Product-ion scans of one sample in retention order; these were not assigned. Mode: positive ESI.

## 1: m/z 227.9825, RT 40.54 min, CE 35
210.102 : 0.10, 209.124 : 0.08,
186.929 : 1.00, 169.054 : 0.04

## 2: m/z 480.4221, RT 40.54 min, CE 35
463.300 : 0.56, 462.264 : 0.50,
451.358 : 0.46, 444.456 : 1.00,
441.772 : 0.20, 439.662 : 0.49,
436.950 : 0.58, 419.967 : 0.37,
415.770 : 0.29, 399.288 : 0.17,
368.191 : 0.28, 327.814 : 0.20,
324.961 : 0.42, 268.977 : 0.29,
136.918 : 0.16

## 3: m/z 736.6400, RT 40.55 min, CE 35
718.726 : 0.52, 689.390 : 1.00,
589.489 : 0.69, 522.206 : 0.59

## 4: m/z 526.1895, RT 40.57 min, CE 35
509.011 : 0.47, 508.404 : 1.00,
507.461 : 0.32, 494.054 : 0.54,
485.077 : 0.14, 479.991 : 0.43,
463.801 : 0.18, 460.102 : 0.38,
451.148 : 0.14, 437.714 : 0.73,
434.254 : 0.98, 396.019 : 0.32,
376.932 : 0.35

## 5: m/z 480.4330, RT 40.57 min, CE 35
471.450 : 0.36, 445.139 : 0.49,
444.173 : 0.93, 435.750 : 0.60,
434.786 : 0.22, 434.150 : 0.83,
426.475 : 0.50, 424.374 : 0.26,
421.292 : 1.00, 406.333 : 0.38,
401.132 : 0.45, 377.712 : 0.39,
321.830 : 0.17, 321.024 : 0.34,
305.884 : 0.42, 268.192 : 0.22,
264.271 : 0.19, 253.925 : 0.19

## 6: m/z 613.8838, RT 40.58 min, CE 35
596.435 : 0.52, 595.208 : 0.59,
585.788 : 0.41, 569.999 : 0.91,
557.558 : 0.39, 518.019 : 0.35,
497.304 : 0.58, 423.049 : 0.74,
363.199 : 0.28, 356.969 : 1.00

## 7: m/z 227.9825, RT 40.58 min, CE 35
210.036 : 0.13, 209.106 : 0.09,
186.929 : 1.00, 169.067 : 0.05

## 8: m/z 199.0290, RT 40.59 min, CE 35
181.176 : 0.55, 163.122 : 0.29,
157.953 : 0.90, 128.164 : 0.27,
121.077 : 0.59, 114.090 : 0.44,
111.023 : 0.75, 107.047 : 0.68,
100.014 : 0.39, 96.939 : 1.00,
95.068 : 0.54, 93.038 : 0.39,
85.892 : 0.27, 83.001 : 0.94,
80.941 : 0.67, 78.954 : 0.28,
68.910 : 0.60, 67.013 : 0.22

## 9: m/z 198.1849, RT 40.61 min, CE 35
180.152 : 0.23, 163.084 : 0.14,
135.013 : 0.16, 128.092 : 0.29,
124.984 : 0.21, 121.038 : 0.49,
114.103 : 0.22, 110.979 : 0.32,
107.080 : 0.56, 100.036 : 0.34,
96.949 : 1.00, 95.032 : 0.50,
93.060 : 0.36, 86.011 : 0.18,
83.028 : 0.83, 78.970 : 0.21,
72.054 : 0.23, 68.972 : 0.56

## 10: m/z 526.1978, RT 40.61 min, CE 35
518.384 : 0.42, 512.287 : 0.51,
507.896 : 1.00, 506.529 : 0.42,
479.572 : 0.08, 445.850 : 0.17,
437.838 : 0.10, 430.265 : 0.21,
428.117 : 0.23, 423.351 : 0.27,
413.707 : 0.11, 356.152 : 0.21

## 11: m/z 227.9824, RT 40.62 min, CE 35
210.150 : 0.10, 209.186 : 0.06,
186.930 : 1.00

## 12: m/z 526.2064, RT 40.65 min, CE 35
517.322 : 0.72, 508.343 : 0.68,
493.964 : 0.61, 490.780 : 0.38,
484.749 : 0.70, 483.800 : 0.33,
481.890 : 0.78, 480.143 : 0.55,
457.658 : 0.19, 435.943 : 0.58,
420.328 : 0.89, 416.367 : 0.68,
398.306 : 0.35, 394.064 : 0.96,
366.807 : 1.00

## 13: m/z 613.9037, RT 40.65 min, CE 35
572.590 : 1.00, 484.149 : 0.43,
453.101 : 0.72, 417.115 : 0.49,
356.736 : 0.66, 225.152 : 0.46

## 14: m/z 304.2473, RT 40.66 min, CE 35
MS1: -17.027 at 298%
287.099 : 0.36, 280.951 : 0.10,
280.022 : 0.04, 268.841 : 0.05,
262.823 : 0.34, 262.136 : 0.07,
259.224 : 0.08, 241.084 : 1.00,
223.123 : 0.04, 183.123 : 0.33,
169.221 : 0.03

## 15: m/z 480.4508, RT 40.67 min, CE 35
471.363 : 0.46, 468.658 : 0.33,
462.355 : 0.72, 439.414 : 0.48,
435.736 : 0.46, 434.078 : 0.31,
417.091 : 1.00, 406.814 : 0.26,
378.894 : 0.49, 370.856 : 0.33,
352.335 : 0.24, 347.675 : 0.37,
341.235 : 0.43, 331.879 : 0.31,
282.998 : 0.34, 252.825 : 0.39,
223.280 : 0.31, 211.095 : 0.67

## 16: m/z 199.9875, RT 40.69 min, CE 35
181.961 : 0.04, 158.841 : 1.00,
110.909 : 0.03

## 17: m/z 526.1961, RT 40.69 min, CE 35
508.006 : 1.00, 482.973 : 0.52,
466.968 : 0.34, 407.066 : 0.26,
380.134 : 0.17, 375.935 : 0.32

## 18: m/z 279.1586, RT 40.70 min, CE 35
261.134 : 0.12, 251.305 : 0.03,
235.061 : 0.04, 233.197 : 0.04,
221.108 : 0.05, 219.763 : 0.04,
204.825 : 1.00, 167.016 : 0.08,
148.892 : 0.26, 94.948 : 0.03

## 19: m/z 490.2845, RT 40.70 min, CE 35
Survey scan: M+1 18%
473.158 : 1.00, 454.947 : 0.06,
279.021 : 0.05

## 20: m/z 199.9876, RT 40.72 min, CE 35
182.053 : 0.04, 158.861 : 1.00

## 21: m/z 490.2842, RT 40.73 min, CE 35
473.236 : 1.00, 455.264 : 0.06

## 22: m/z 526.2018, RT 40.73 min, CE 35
511.905 : 0.15, 510.729 : 0.30,
509.508 : 0.45, 507.999 : 1.00,
484.661 : 0.31, 480.799 : 0.22,
480.145 : 0.63, 477.353 : 0.30,
466.397 : 0.48, 461.155 : 0.18,
435.977 : 0.21, 414.299 : 0.73,
399.940 : 0.50, 302.998 : 0.35,
253.133 : 0.20

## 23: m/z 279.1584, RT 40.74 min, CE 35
260.736 : 0.05, 243.232 : 0.04,
237.929 : 0.04, 237.245 : 0.03,
232.894 : 0.03, 221.123 : 0.06,
219.141 : 0.03, 204.833 : 1.00,
167.074 : 0.08, 149.022 : 0.25

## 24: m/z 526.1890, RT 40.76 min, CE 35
517.054 : 0.29, 508.013 : 0.14,
505.368 : 1.00, 490.099 : 0.18,
480.412 : 0.23, 479.679 : 0.39,
446.150 : 0.24, 430.673 : 0.11,
429.934 : 0.08, 394.938 : 0.18,
210.040 : 0.28

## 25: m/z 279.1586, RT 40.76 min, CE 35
261.158 : 0.21, 243.244 : 0.04,
233.153 : 0.04, 221.123 : 0.04,
204.883 : 1.00, 166.922 : 0.06,
149.020 : 0.28, 135.139 : 0.04

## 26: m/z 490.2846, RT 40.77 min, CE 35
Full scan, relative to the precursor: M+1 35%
473.241 : 1.00, 455.100 : 0.08

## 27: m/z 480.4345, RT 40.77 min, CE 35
463.247 : 0.48, 462.335 : 1.00,
456.479 : 0.17, 444.013 : 0.89,
439.870 : 0.12, 438.978 : 0.70,
435.372 : 0.54, 434.102 : 0.60,
417.035 : 0.38, 406.493 : 0.64,
351.873 : 0.33, 332.796 : 0.20,
303.788 : 0.26

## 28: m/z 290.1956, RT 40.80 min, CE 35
273.118 : 0.82, 272.134 : 1.00,
261.892 : 0.14, 259.308 : 0.06,
254.830 : 0.26, 254.018 : 0.07,
248.979 : 0.42, 247.131 : 0.25,
245.060 : 0.30, 241.277 : 0.23,
231.075 : 0.05, 228.125 : 0.06,
226.923 : 1.00, 168.101 : 0.31,
166.101 : 0.08, 147.011 : 0.06,
134.075 : 0.22, 122.129 : 0.07

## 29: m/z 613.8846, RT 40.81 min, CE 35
597.406 : 0.20, 596.200 : 0.43,
595.491 : 0.45, 594.849 : 0.70,
569.605 : 0.55, 568.192 : 0.33,
559.828 : 0.30, 548.345 : 1.00,
358.189 : 0.26

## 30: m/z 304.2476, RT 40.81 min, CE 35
287.043 : 0.62, 286.220 : 0.82,
273.026 : 0.03, 268.930 : 0.05,
267.260 : 0.06, 264.028 : 0.07,
262.904 : 0.40, 261.110 : 0.04,
258.996 : 0.18, 258.309 : 0.07,
241.057 : 1.00, 222.850 : 0.04,
199.073 : 0.10, 183.010 : 0.22

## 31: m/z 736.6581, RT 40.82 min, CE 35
718.184 : 0.18, 717.162 : 0.38,
714.699 : 1.00, 664.781 : 0.17

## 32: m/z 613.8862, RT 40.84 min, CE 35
574.780 : 0.51, 565.912 : 0.76,
550.817 : 0.67, 539.783 : 0.51,
518.084 : 0.80, 500.955 : 0.38,
430.118 : 0.47, 374.066 : 0.75,
356.969 : 0.51, 316.322 : 0.59,
298.080 : 1.00

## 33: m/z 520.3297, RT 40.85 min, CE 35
503.213 : 1.00

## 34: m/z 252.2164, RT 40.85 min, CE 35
234.041 : 0.09, 210.921 : 0.24,
207.065 : 1.00

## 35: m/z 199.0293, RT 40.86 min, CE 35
181.135 : 0.49, 162.960 : 0.21,
158.001 : 0.94, 128.066 : 0.31,
124.989 : 0.22, 120.953 : 0.75,
113.985 : 0.22, 110.937 : 0.81,
106.974 : 0.72, 100.083 : 0.42,
96.991 : 1.00, 94.927 : 0.55,
92.967 : 0.51, 82.979 : 0.94,
80.929 : 0.58, 78.984 : 0.23,
71.951 : 0.30, 68.963 : 0.59

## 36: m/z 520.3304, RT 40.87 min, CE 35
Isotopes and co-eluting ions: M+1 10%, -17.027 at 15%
503.201 : 1.00

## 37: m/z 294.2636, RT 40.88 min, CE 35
276.131 : 0.06, 248.995 : 1.00

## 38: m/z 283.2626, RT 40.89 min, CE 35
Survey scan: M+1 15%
267.041 : 0.04, 266.065 : 0.04,
265.221 : 1.00, 247.294 : 0.31,
241.127 : 0.04, 237.105 : 0.04,
225.267 : 0.07, 223.074 : 0.05,
191.114 : 0.07, 177.184 : 0.05,
163.107 : 0.09, 149.021 : 0.07,
135.033 : 0.12, 133.099 : 0.04,
121.009 : 0.10, 109.066 : 0.11,
97.086 : 0.04, 95.033 : 0.13

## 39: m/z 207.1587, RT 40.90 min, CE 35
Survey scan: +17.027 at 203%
189.037 : 0.09, 151.028 : 1.00,
145.002 : 0.31, 133.032 : 0.55,
107.101 : 0.03, 88.913 : 0.20

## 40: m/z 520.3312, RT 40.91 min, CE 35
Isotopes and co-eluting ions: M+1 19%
503.269 : 1.00

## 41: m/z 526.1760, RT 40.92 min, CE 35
508.204 : 1.00, 499.699 : 0.27,
496.576 : 0.44, 463.100 : 0.18,
455.956 : 0.24, 443.874 : 0.52,
412.258 : 0.26, 384.020 : 0.27

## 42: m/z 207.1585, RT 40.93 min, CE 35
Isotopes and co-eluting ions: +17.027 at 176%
188.956 : 0.06, 150.970 : 1.00,
145.026 : 0.38, 133.056 : 0.49,
88.996 : 0.21

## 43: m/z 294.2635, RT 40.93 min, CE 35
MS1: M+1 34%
248.991 : 1.00

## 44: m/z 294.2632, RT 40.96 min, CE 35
275.974 : 0.07, 249.048 : 1.00

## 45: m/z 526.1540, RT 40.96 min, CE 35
510.789 : 0.42, 508.422 : 1.00,
507.704 : 0.63, 506.022 : 0.30,
502.921 : 0.71, 497.509 : 0.16,
482.880 : 0.47, 479.442 : 0.24,
414.261 : 0.23, 406.299 : 0.59,
381.729 : 0.35, 380.156 : 0.59,
220.210 : 0.37

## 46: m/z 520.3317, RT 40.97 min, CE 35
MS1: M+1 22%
504.212 : 1.00, 503.150 : 0.05

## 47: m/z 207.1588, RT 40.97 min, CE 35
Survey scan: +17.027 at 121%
189.086 : 0.06, 151.031 : 1.00,
144.992 : 0.38, 132.995 : 0.50,
88.892 : 0.24

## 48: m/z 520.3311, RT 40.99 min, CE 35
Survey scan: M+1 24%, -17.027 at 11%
504.244 : 1.00

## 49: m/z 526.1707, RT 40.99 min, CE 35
508.519 : 1.00, 484.988 : 0.16,
482.371 : 0.26, 466.390 : 0.17,
453.885 : 0.40, 434.895 : 0.17,
358.158 : 0.23, 351.146 : 0.26

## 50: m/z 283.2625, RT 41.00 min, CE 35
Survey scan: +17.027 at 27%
267.040 : 0.06, 265.202 : 1.00,
247.268 : 0.38, 236.989 : 0.07,
182.824 : 0.05, 169.023 : 0.06,
165.160 : 0.04, 163.053 : 0.07,
155.008 : 0.06, 151.072 : 0.06,
149.108 : 0.13, 135.071 : 0.20,
123.127 : 0.09, 110.945 : 0.04,
108.959 : 0.14, 106.973 : 0.04,
94.930 : 0.10, 82.934 : 0.06

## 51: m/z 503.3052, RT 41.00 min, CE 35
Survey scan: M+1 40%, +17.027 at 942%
485.155 : 1.00, 467.128 : 0.29,
461.476 : 0.23, 459.286 : 0.71,
457.105 : 0.30, 426.468 : 0.20,
415.310 : 0.56, 396.777 : 0.26,
371.120 : 0.20, 353.088 : 0.64,
327.318 : 0.23, 309.081 : 0.27,
265.152 : 0.60, 223.038 : 0.13,
221.069 : 0.50, 176.974 : 0.50,
160.950 : 0.16, 140.987 : 0.19

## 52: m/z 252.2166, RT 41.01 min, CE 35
235.005 : 0.03, 234.078 : 0.12,
210.952 : 0.38, 207.022 : 1.00,
194.062 : 0.04, 151.128 : 0.03,
118.128 : 0.03

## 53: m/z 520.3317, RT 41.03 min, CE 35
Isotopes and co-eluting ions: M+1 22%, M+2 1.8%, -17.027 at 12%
504.328 : 1.00, 503.151 : 0.04

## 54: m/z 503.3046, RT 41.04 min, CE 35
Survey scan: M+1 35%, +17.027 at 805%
485.162 : 0.26, 459.278 : 0.51,
453.312 : 0.07, 415.282 : 0.58,
404.989 : 0.09, 397.139 : 0.08,
381.187 : 0.12, 341.181 : 0.06,
309.044 : 0.37, 283.291 : 0.09,
266.971 : 0.13, 265.107 : 0.22,
246.845 : 0.07, 239.202 : 0.12,
221.100 : 0.37, 219.066 : 0.07,
205.210 : 0.07, 177.042 : 1.00

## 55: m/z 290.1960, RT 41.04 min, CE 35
273.148 : 0.55, 272.225 : 0.42,
255.161 : 0.08, 248.832 : 0.12,
247.063 : 0.03, 245.961 : 0.08,
245.144 : 0.17, 241.088 : 0.04,
233.772 : 0.04, 230.849 : 0.08,
228.204 : 0.04, 226.838 : 0.39,
218.033 : 0.05, 195.111 : 0.05,
180.934 : 0.05, 172.056 : 0.13,
168.101 : 1.00, 124.061 : 0.04

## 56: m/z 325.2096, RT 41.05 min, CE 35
307.255 : 0.04, 269.188 : 1.00,
268.107 : 0.38

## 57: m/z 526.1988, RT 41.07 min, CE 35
512.164 : 0.17, 509.316 : 0.10,
507.764 : 1.00, 500.721 : 0.32,
486.496 : 0.22, 484.814 : 0.80,
483.099 : 0.28, 479.779 : 0.11,
472.193 : 0.10, 467.117 : 0.11,
464.127 : 0.17, 463.062 : 0.18,
458.317 : 0.14, 451.666 : 0.16,
437.991 : 0.09, 268.244 : 0.23

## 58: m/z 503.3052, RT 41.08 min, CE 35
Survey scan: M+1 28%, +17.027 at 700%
486.413 : 0.10, 461.467 : 0.19,
459.299 : 0.16, 415.377 : 0.41,
397.169 : 0.23, 371.185 : 0.44,
353.314 : 0.38, 327.248 : 0.27,
311.189 : 0.11, 308.937 : 0.67,
283.182 : 0.16, 265.073 : 1.00,
247.035 : 0.13, 223.019 : 0.26,
221.133 : 0.64, 219.063 : 0.10,
177.056 : 0.89, 175.188 : 0.23

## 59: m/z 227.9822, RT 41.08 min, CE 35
211.154 : 0.04, 210.119 : 0.08,
209.241 : 0.06, 186.847 : 1.00,
170.150 : 0.03, 169.133 : 0.04

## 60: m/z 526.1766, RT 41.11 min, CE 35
515.163 : 1.00, 509.277 : 0.36,
508.064 : 0.48, 490.218 : 0.86,
485.992 : 0.47, 484.832 : 0.64,
479.856 : 0.60, 448.438 : 0.22,
436.015 : 0.52, 394.651 : 0.57

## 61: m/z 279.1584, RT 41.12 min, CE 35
261.055 : 0.11, 204.811 : 1.00,
167.077 : 0.07, 148.986 : 0.24

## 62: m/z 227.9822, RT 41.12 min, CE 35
211.066 : 0.03, 210.170 : 0.15,
209.165 : 0.09, 191.106 : 0.04,
186.914 : 1.00, 170.196 : 0.05,
168.917 : 0.06

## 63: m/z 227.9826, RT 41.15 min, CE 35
211.096 : 0.04, 210.186 : 0.11,
209.264 : 0.09, 191.107 : 0.04,
186.914 : 1.00, 169.019 : 0.04

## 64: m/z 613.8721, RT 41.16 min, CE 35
595.990 : 0.30, 595.256 : 0.18,
588.420 : 0.73, 554.508 : 0.70,
550.267 : 0.42, 548.353 : 1.00,
520.451 : 0.20, 482.115 : 0.20,
459.206 : 0.26, 404.981 : 0.67,
380.170 : 0.52, 338.924 : 0.36,
286.979 : 0.33, 268.018 : 0.31,
266.813 : 0.36, 260.022 : 0.09

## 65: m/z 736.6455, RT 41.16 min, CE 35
718.579 : 0.36, 708.047 : 0.45,
699.351 : 1.00, 689.859 : 0.77,
673.284 : 0.21, 589.324 : 0.28

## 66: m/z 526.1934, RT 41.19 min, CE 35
509.365 : 0.51, 507.899 : 0.65,
497.807 : 0.18, 490.159 : 0.25,
484.934 : 0.27, 481.816 : 0.25,
479.912 : 1.00, 473.148 : 0.79,
463.038 : 0.59, 413.943 : 0.47,
411.995 : 0.25

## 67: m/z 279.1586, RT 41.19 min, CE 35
261.109 : 0.73, 251.280 : 0.06,
238.073 : 0.09, 235.036 : 0.09,
233.183 : 0.16, 219.777 : 0.18,
200.984 : 0.14, 183.027 : 0.07,
180.807 : 0.10, 166.982 : 0.21,
165.192 : 0.13, 151.124 : 0.10,
149.033 : 1.00, 144.900 : 0.07,
135.118 : 0.09, 131.141 : 0.07,
125.065 : 0.08, 104.891 : 0.10

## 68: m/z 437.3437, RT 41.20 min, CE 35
421.087 : 0.03, 407.971 : 0.04,
395.464 : 0.04, 392.088 : 1.00,
391.099 : 0.18

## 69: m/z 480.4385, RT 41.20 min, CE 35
471.903 : 0.41, 469.084 : 0.10,
464.372 : 0.15, 463.363 : 0.71,
461.882 : 0.28, 459.465 : 1.00,
451.092 : 0.10, 444.045 : 0.21,
441.903 : 0.23, 435.257 : 0.18,
419.331 : 0.19, 405.110 : 0.21,
349.951 : 0.19, 212.846 : 0.23,
173.189 : 0.33

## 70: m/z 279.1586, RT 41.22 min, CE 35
262.238 : 0.11, 261.141 : 0.69,
251.036 : 0.04, 243.147 : 0.16,
237.936 : 0.10, 237.170 : 0.05,
235.072 : 0.17, 233.208 : 0.15,
227.038 : 0.06, 222.932 : 0.11,
192.982 : 0.05, 167.093 : 0.31,
149.001 : 1.00, 147.104 : 0.13,
136.113 : 0.04, 118.938 : 0.08,
102.886 : 0.04, 95.026 : 0.10

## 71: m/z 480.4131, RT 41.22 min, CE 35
463.158 : 0.95, 462.090 : 1.00,
453.010 : 0.19, 444.362 : 0.15,
443.696 : 0.74, 438.068 : 0.56,
434.525 : 0.23, 271.115 : 0.15

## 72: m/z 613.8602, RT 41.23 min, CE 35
604.353 : 0.96, 597.478 : 0.41,
551.793 : 0.30, 526.203 : 0.30,
495.052 : 0.70, 468.955 : 1.00,
395.352 : 0.90, 357.178 : 0.53,
339.886 : 0.30, 334.882 : 0.47,
284.248 : 0.77, 221.120 : 0.56

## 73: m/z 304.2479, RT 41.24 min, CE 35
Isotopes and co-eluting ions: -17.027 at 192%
286.990 : 1.00, 286.017 : 0.39,
263.880 : 0.03, 262.861 : 0.56,
261.264 : 0.03, 258.786 : 0.24,
240.965 : 0.63, 234.085 : 0.10,
199.113 : 0.04, 184.830 : 0.05,
183.191 : 0.04

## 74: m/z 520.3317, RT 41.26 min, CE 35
503.298 : 1.00, 502.655 : 0.05

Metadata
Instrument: LTQ-FT (Thermo Fisher Scientific)
Run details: blank injection
Study: LC-MS analysis of parsley
